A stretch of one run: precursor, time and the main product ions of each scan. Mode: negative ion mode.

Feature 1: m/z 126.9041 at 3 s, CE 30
126.9059: 100

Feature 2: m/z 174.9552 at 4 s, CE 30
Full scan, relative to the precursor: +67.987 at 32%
141.4964: 100

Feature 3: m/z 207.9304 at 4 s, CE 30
179.7386: 100

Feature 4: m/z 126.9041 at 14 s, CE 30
126.9034: 100

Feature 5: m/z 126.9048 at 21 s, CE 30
126.9052: 100

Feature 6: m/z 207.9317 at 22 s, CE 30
101.9410: 100

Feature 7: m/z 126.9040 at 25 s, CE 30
126.9033: 100

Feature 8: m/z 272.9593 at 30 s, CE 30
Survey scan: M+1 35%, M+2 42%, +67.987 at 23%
114.9890: 100, 130.9824: 31

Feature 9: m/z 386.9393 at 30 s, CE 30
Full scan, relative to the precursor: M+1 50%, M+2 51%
114.9885: 100, 158.9780: 87, 216.9675: 25

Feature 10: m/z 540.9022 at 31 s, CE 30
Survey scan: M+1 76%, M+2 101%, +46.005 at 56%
114.9878: 99, 158.9778: 100, 244.9650: 46

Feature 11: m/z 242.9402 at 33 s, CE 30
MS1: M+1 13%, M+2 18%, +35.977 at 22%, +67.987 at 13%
114.9886: 100, 130.9812: 25

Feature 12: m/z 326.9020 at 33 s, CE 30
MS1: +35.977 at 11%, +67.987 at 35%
114.9883: 100, 115.0457: 2, 130.9830: 12, 158.9785: 17

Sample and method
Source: Ipomoea batatas
Instrument: Shimadzu LCMS-9030
Preparation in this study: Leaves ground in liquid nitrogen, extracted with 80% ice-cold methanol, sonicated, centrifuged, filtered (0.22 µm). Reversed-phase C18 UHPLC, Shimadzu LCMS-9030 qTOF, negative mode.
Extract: 80% methanol
Material: leaves
Strain: Jane
Method: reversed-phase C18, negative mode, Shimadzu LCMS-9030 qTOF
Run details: chromatography: Reversed phase; Shim pack Velox C18 (100 x 2.1 mm, 2.7 um)
Project: Metabolomic profiles of sweet potato (Ipomoea batatas) cultivars: Insights into biochemical differences
